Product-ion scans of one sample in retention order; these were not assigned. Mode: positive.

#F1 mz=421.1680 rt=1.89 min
#Mass	INTENSITY
421.1684	1.000
346.9903	0.047
269.0137	0.054
233.1508	0.050
145.8488	0.041
127.0620	0.043
95.9035	0.041
84.0810	0.098
81.0201	0.047
75.0084	0.043
70.0655	0.102
51.0142	0.036

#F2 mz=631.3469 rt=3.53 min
#Mass	INTENSITY
328.1717	0.184
327.1682	1.000
202.0845	0.192

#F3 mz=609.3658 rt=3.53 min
#Mass	INTENSITY
304.1739	0.041
303.1707	0.180
181.1056	0.126
180.1023	1.000

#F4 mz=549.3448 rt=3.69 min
#Mass	INTENSITY
549.3451	0.185
425.2670	0.107
424.2595	0.075
301.1872	0.189
300.1833	1.000
299.1757	0.416

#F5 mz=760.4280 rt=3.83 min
#Mass	INTENSITY
353.2315	0.163
344.1699	0.234
344.0747	0.081
343.1660	1.000
288.8384	0.077
261.7188	0.080
200.8861	0.084
180.1027	0.283
168.1023	0.077
164.9862	0.065
102.9646	0.074
84.1135	0.077

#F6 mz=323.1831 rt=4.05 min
#Mass	INTENSITY
323.1833	1.000
307.1535	0.019
278.1760	0.012
271.1703	0.016
220.1123	0.015
195.8298	0.014
180.1030	0.016
168.1025	0.015
164.0708	0.017
162.8840	0.012
161.0966	0.016
153.0495	0.012
145.1014	0.012
139.1126	0.012
132.0024	0.011
131.0862	0.014
125.8635	0.011
124.0762	0.011
109.1013	0.023
108.0808	0.012
99.0935	0.010
97.0650	0.012
95.9046	0.014
95.0857	0.022
93.0698	0.015
89.0745	0.011
86.0967	0.014
78.9918	0.013
71.0494	0.013

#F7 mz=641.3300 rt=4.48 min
#Mass	INTENSITY
349.1491	0.082
338.1541	0.103
337.1502	0.561
315.1685	0.161
225.0695	0.103
224.0661	1.000
213.0701	0.048
212.0663	0.370
180.1024	0.274

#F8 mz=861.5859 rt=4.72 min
#Mass	INTENSITY
787.9950	0.082
730.1605	0.062
685.0703	0.064
626.0375	0.073
546.6071	0.069
517.8678	0.063
501.2114	0.070
472.3121	0.277
471.3082	1.000
441.6777	0.071
414.2693	0.294
413.2661	0.956
412.2547	0.083
411.2513	0.106
279.0970	0.073
233.2851	0.075
224.2244	0.065
178.0381	0.062
134.9452	0.065
114.9428	0.067
112.0578	0.066
91.8898	0.130
79.9051	0.062
70.0654	0.073
53.9865	0.050
51.9214	0.042

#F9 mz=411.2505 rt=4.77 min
#Mass	INTENSITY
411.2507	1.000
357.2711	0.006
311.2649	0.005
159.1168	0.005
133.1015	0.006
130.0867	0.011
121.1015	0.006
95.0856	0.007
91.8897	0.009
84.0809	0.009
69.0703	0.006

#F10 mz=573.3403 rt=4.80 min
#Mass	INTENSITY
573.3409	0.053
328.1717	0.046
327.1683	0.339
316.1720	0.098
315.1683	0.569
203.0878	0.137
202.0845	1.000
148.0737	0.253
146.0580	0.142

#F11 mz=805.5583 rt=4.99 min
#Mass	INTENSITY
415.2774	0.114
414.2700	0.446
413.2666	1.000

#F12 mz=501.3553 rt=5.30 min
#Mass	INTENSITY
501.3554	1.000
475.8774	0.028
470.4357	0.029
347.2608	0.030
338.2101	0.029
210.2065	0.029
205.1213	0.028
203.0682	0.064
177.1642	0.033
159.1165	0.039
129.8506	0.027
123.0810	0.033
121.1015	0.054
111.8558	0.029
109.1015	0.039
107.0858	0.037
95.0857	0.085
91.8902	0.056
91.8878	0.036
84.0809	0.036
67.0548	0.026

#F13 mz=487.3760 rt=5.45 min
#Mass	INTENSITY
487.3761	1.000
304.9422	0.064
248.9340	0.062
186.1926	0.068
177.1640	0.057
165.1276	0.071
157.1013	0.084
147.1174	0.081
139.1121	0.069
133.1015	0.081
119.0857	0.116
117.0702	0.057
109.1016	0.082
107.0857	0.121
105.0700	0.064
99.0805	0.066
95.0857	0.158
93.0701	0.115
83.0857	0.070
82.9917	0.074
81.0700	0.149
69.0703	0.132
67.0546	0.097
65.0168	0.053
58.9311	0.047
57.0705	0.051

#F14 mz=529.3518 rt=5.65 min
#Mass	INTENSITY
529.3511	1.000
515.9566	0.078
511.2867	0.075
484.1151	0.074
355.2642	0.095
307.1880	0.086
210.0258	0.084
207.0997	0.111
204.0988	0.071
167.9245	0.075
166.1132	0.078
135.1173	0.099
121.1017	0.092
120.1464	0.066
112.0492	0.059
109.1012	0.073
107.0860	0.065
105.0702	0.079
95.0857	0.169
91.8896	0.075
83.0494	0.076
81.0701	0.171
63.9160	0.058
62.0179	0.058
54.9541	0.058

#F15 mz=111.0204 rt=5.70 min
#Mass	INTENSITY
106.0149	0.044
98.0073	0.206
97.0097	0.646
96.0095	0.088
91.8900	0.043
89.0021	0.387
88.0044	1.000
87.0042	0.518
70.0655	0.130
58.0656	0.046
56.9653	0.041

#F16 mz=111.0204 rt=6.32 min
#Mass	INTENSITY
98.0074	0.276
97.0097	0.731
96.0094	0.040
89.0021	0.391
88.0044	1.000
87.0042	0.436
70.0655	0.070
69.0452	0.043

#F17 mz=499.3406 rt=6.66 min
#Mass	INTENSITY
499.3402	1.000
497.1375	0.065
422.3725	0.072
420.6664	0.063
226.9514	0.085
158.9643	0.126
123.0421	0.076
105.0702	0.150
95.0857	0.095
91.8884	0.098
90.9767	0.085
85.0287	0.192
81.8734	0.058
81.0701	0.141
72.8820	0.062
59.0498	0.084
57.0704	0.071

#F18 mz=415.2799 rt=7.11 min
#Mass	INTENSITY
415.2798	0.482
328.2307	0.210
327.2273	1.000
273.2213	0.069
191.1069	0.064
177.0912	0.044
151.0756	0.275
133.0240	0.619
119.0858	0.132

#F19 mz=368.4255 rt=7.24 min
#Mass	INTENSITY
368.4254	1.000
357.3810	0.040
301.3286	0.036
267.8539	0.041
209.0793	0.076
197.1551	0.044
154.0012	0.038
152.8406	0.040
144.0850	0.040
123.0419	0.046
105.0353	0.036
93.0535	0.038
90.9767	0.113
81.0702	0.066
74.0709	0.038
63.9580	0.032
60.0813	0.065
57.0706	0.033

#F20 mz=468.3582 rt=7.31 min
#Mass	INTENSITY
468.3580	1.000
327.2051	0.074
305.2823	0.138
186.0656	0.111
177.1127	0.062
100.0728	0.058
91.8897	0.086
89.0598	0.077
67.9950	0.055

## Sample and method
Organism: Homo sapiens
Acquired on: Q Exactive
Preparation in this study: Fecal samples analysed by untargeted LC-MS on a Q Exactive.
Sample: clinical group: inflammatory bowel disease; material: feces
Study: IBD Stool Samples Metabolomics
Keywords: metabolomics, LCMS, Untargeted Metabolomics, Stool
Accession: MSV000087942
